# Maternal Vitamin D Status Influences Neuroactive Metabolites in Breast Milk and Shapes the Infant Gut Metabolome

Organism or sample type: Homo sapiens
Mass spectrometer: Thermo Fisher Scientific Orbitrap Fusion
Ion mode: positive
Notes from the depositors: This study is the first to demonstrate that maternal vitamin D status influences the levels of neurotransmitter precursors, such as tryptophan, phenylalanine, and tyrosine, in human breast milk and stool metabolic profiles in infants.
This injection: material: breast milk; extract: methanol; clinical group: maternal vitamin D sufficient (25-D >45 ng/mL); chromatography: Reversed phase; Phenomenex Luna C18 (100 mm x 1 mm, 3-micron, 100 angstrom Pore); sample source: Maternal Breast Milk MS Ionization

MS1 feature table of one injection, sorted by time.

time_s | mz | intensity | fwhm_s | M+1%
5 | 116.1070 | 1.2e5 | 2 | -
5 | 156.1383 | 3.3e4 | 3 | -
5 | 159.0652 | 2.5e4 | 2 | -
11 | 371.2669 | 1.6e4 | 12 | -
11 | 371.4019 | 1.4e4 | 20 | -
16 | 372.3037 | 2.5e4 | 5 | -
22 | 372.3031 | 2.3e4 | 22 | -
23 | 371.2628 | 1.4e4 | 6 | -
24 | 371.2841 | 1.7e4 | 6 | -
24 | 371.2970 | 5.8e4 | 14 | -
25 | 371.2272 | 1.3e4 | 14 | -
29 | 371.4011 | 1.5e4 | 10 | -
32 | 371.2922 | 2.7e4 | 6 | -
34 | 371.2914 | 1.5e4 | 5 | -
39 | 371.3004 | 9.4e4 | 9 | 25
40 | 371.2923 | 1.6e4 | 6 | -
42 | 371.3485 | 1.4e4 | 5 | -
43 | 371.3005 | 8.2e4 | 7 | -
44 | 371.3406 | 2.2e4 | 3 | -
44 | 369.3192 | 1.4e4 | 5 | -
47 | 371.3006 | 7.6e4 | 6 | 26
47 | 371.2641 | 2.3e4 | 20 | -
48 | 371.2287 | 1.3e4 | 14 | -
49 | 371.3532 | 1.7e4 | 8 | -
49 | 371.2833 | 1.5e4 | 9 | -
51 | 371.4031 | 1.2e4 | 8 | -
58 | 371.3007 | 9.9e4 | 12 | 23
59 | 371.2667 | 1.5e4 | 5 | -
60 | 371.3660 | 2.0e4 | 13 | -
60 | 372.3016 | 1.5e4 | 8 | -
61 | 371.3488 | 1.5e4 | 12 | -
61 | 369.3186 | 1.4e4 | 2 | -
63 | 371.3543 | 1.2e4 | 14 | -
64 | 371.3008 | 7.5e4 | 8 | 23
64 | 163.9650 | 2.6e4 | 8 | -
65 | 139.9879 | 1.2e5 | 9 | -
65 | 141.9833 | 5.1e4 | 8 | -
65 | 140.9957 | 3.7e4 | 9 | -
65 | 156.9907 | 3.1e4 | 8 | -
65 | 111.0203 | 2.8e4 | 8 | -
65 | 145.9544 | 2.0e4 | 7 | -
65 | 116.9719 | 9.8e4 | 9 | -
65 | 161.9696 | 6.6e4 | 9 | -
65 | 117.9596 | 5.6e4 | 9 | -
65 | 143.9590 | 4.8e4 | 9 | -
65 | 118.9674 | 3.6e4 | 10 | -
65 | 100.5101 | 3.0e4 | 9 | -
65 | 133.9747 | 2.4e4 | 9 | -
65 | 142.9911 | 1.7e4 | 9 | -
65 | 158.9861 | 1.3e4 | 9 | -
65 | 112.0180 | 1.2e4 | 8 | -
65 | 356.1365 | 1.2e4 | 9 | -
66 | 228.9753 | 1.5e4 | 10 | -
66 | 371.3666 | 1.7e4 | 7 | -
67 | 117.9798 | 1.4e4 | 7 | -
69 | 223.1159 | 1.2e4 | 86 | -
69 | 369.3193 | 1.2e4 | 6 | -
72 | 371.3480 | 1.2e4 | 14 | -
72 | 371.3626 | 1.5e4 | 5 | -
73 | 371.2645 | 2.1e4 | 10 | -
73 | 371.4012 | 1.5e4 | 26 | -
74 | 371.2280 | 1.3e4 | 34 | -
76 | 371.3007 | 9.4e4 | 13 | 23
76 | 371.3638 | 1.8e4 | 4 | -
76 | 136.9532 | 2.1e4 | 47 | -
77 | 164.9481 | 1.5e4 | 52 | -
78 | 369.3189 | 1.2e4 | 7 | -
80 | 232.9229 | 1.4e4 | 12 | -
81 | 371.3682 | 1.7e4 | 5 | -
81 | 177.0070 | 1.6e4 | 10 | -
81 | 439.2899 | 4.4e4 | 12 | 31
81 | 272.9416 | 3.1e4 | 11 | -
81 | 169.0458 | 2.8e4 | 9 | -
81 | 133.9990 | 2.4e4 | 10 | -
81 | 161.0295 | 2.3e4 | 11 | -
81 | 271.9164 | 2.2e4 | 13 | -
81 | 210.0611 | 2.0e4 | 10 | -
81 | 182.1101 | 1.6e4 | 10 | -
81 | 168.0162 | 1.3e4 | 12 | -
81 | 112.0063 | 8.8e4 | 10 | -
81 | 129.0226 | 4.9e4 | 4 | -
81 | 246.1614 | 4.3e4 | 9 | 34
81 | 139.0179 | 3.4e4 | 11 | -
81 | 116.0019 | 3.2e4 | 12 | -
81 | 225.6482 | 3.0e4 | 9 | 28
81 | 134.9958 | 2.5e4 | 9 | -
81 | 111.0121 | 2.0e4 | 10 | -
81 | 114.9877 | 1.3e4 | 10 | -
81 | 120.0325 | 1.2e4 | 10 | -
82 | 146.0298 | 8.7e4 | 13 | 15
82 | 124.0412 | 8.3e4 | 9 | -
82 | 223.9890 | 7.2e4 | 10 | 23
82 | 171.9917 | 7.1e4 | 12 | -
82 | 238.1727 | 5.0e4 | 10 | 36
82 | 141.0509 | 5.9e4 | 12 | 16
82 | 265.0155 | 5.2e4 | 8 | 22
82 | 255.9389 | 4.9e4 | 9 | -
82 | 174.0247 | 3.7e4 | 12 | -
82 | 455.2675 | 2.4e4 | 9 | -
83 | 102.0220 | 8.7e4 | 10 | -
83 | 148.9758 | 6.8e4 | 11 | -
83 | 101.0252 | 6.5e4 | 12 | -
83 | 152.0386 | 6.5e4 | 11 | -
83 | 120.9809 | 6.3e4 | 12 | -
83 | 322.1862 | 4.6e4 | 11 | -
83 | 195.0251 | 3.0e4 | 12 | -
83 | 158.0118 | 2.7e4 | 12 | -
83 | 157.0150 | 2.5e4 | 10 | -
83 | 338.1638 | 2.3e4 | 8 | -
83 | 220.9812 | 1.6e4 | 9 | -
83 | 115.0115 | 1.6e4 | 11 | -
83 | 187.9867 | 1.3e4 | 13 | -
83 | 244.9466 | 1.2e4 | 12 | -
83 | 118.0350 | 5.9e4 | 12 | -
83 | 218.9836 | 5.3e4 | 11 | -
83 | 172.0091 | 1.9e4 | 11 | -
83 | 211.0027 | 1.6e4 | 12 | -
85 | 371.3292 | 8.9e4 | 7 | -
85 | 151.0088 | 5.0e4 | 12 | 19
85 | 219.9844 | 1.5e4 | 10 | -
85 | 216.9506 | 7.6e4 | 10 | 12
85 | 214.9176 | 1.8e4 | 8 | -
85 | 234.9611 | 1.5e4 | 10 | -
85 | 249.9256 | 1.3e4 | 10 | -
86 | 257.9771 | 2.7e4 | 11 | -
86 | 239.9666 | 1.1e5 | 11 | 11
86 | 232.9281 | 2.5e4 | 11 | -
87 | 255.9441 | 3.0e4 | 11 | -
87 | 353.9468 | 1.3e4 | 7 | -
87 | 371.2643 | 1.6e4 | 33 | -
87 | 298.0967 | 1.5e4 | 17 | -
88 | 342.1394 | 3.2e4 | 16 | -
89 | 236.9048 | 5.7e4 | 8 | -
89 | 170.0924 | 4.4e4 | 17 | -
89 | 110.0714 | 2.6e4 | 15 | -
89 | 282.9012 | 2.1e4 | 6 | -
89 | 201.0888 | 2.0e4 | 12 | -
89 | 334.9111 | 1.3e4 | 7 | -
89 | 203.2230 | 1.2e4 | 11 | -
89 | 147.1128 | 3.9e4 | 16 | -
89 | 322.8639 | 2.7e4 | 7 | -
89 | 124.9227 | 1.8e4 | 8 | -
90 | 350.8847 | 1.3e4 | 9 | -
90 | 306.8899 | 1.3e4 | 6 | -
90 | 266.9275 | 1.2e4 | 6 | -
90 | 320.8661 | 7.4e4 | 7 | -
90 | 206.8859 | 6.3e4 | 7 | -
90 | 252.8824 | 2.4e4 | 8 | -
90 | 366.8627 | 2.1e4 | 6 | -
90 | 465.3334 | 1.9e4 | 13 | -
90 | 526.7567 | 1.9e4 | 7 | -
90 | 208.8840 | 1.6e4 | 6 | -
90 | 420.8044 | 1.4e4 | 7 | -
90 | 404.8303 | 1.4e4 | 6 | -
90 | 350.8890 | 1.3e4 | 6 | -
91 | 274.8732 | 9.7e4 | 7 | -
91 | 304.8921 | 4.3e4 | 7 | -
91 | 336.8435 | 4.3e4 | 8 | -
91 | 371.2971 | 4.2e4 | 9 | 34
91 | 292.8452 | 3.1e4 | 7 | -
91 | 288.9183 | 2.0e4 | 7 | -
91 | 404.8278 | 1.6e4 | 6 | -
91 | 188.8963 | 1.5e4 | 9 | -
91 | 372.8793 | 1.4e4 | 7 | -
91 | 456.8408 | 1.4e4 | 7 | -
91 | 320.8704 | 1.4e4 | 5 | -
91 | 429.2397 | 3.7e4 | 12 | -
91 | 388.8535 | 2.1e4 | 7 | -
91 | 189.0524 | 1.7e4 | 14 | -
91 | 238.9027 | 1.6e4 | 7 | -
91 | 488.7901 | 1.3e4 | 7 | -
92 | 175.1189 | 8.8e4 | 16 | 8
92 | 411.2776 | 4.5e4 | 11 | -
92 | 258.8993 | 3.8e4 | 7 | -
92 | 190.9119 | 3.8e4 | 8 | -
92 | 358.8346 | 3.0e4 | 7 | -
92 | 276.8713 | 2.4e4 | 7 | -
92 | 442.7955 | 2.3e4 | 7 | -
92 | 426.8216 | 2.2e4 | 7 | -
92 | 472.8151 | 2.0e4 | 8 | -
92 | 129.0546 | 1.2e5 | 4 | -
92 | 290.8471 | 1.0e5 | 8 | -
93 | 412.2725 | 2.7e4 | 13 | -
93 | 204.8702 | 1.9e4 | 8 | -
93 | 233.0785 | 3.3e4 | 13 | -
93 | 342.8607 | 1.7e4 | 8 | -
93 | 372.3029 | 1.6e4 | 8 | -
94 | 200.0684 | 4.9e4 | 9 | -
94 | 297.1461 | 1.9e4 | 12 | -
94 | 510.7826 | 1.8e4 | 7 | -
94 | 351.0994 | 1.3e4 | 12 | -
94 | 175.0713 | 1.2e4 | 11 | -
95 | 371.3289 | 8.0e4 | 12 | -
95 | 152.0221 | 3.9e4 | 9 | -
95 | 371.3489 | 1.3e4 | 12 | -
97 | 371.3006 | 7.2e4 | 3 | -
98 | 222.9882 | 1.3e4 | 3 | -
98 | 371.2288 | 1.2e4 | 27 | -
98 | 511.6733 | 3.3e4 | 5 | -
98 | 185.0321 | 2.0e4 | 2 | -
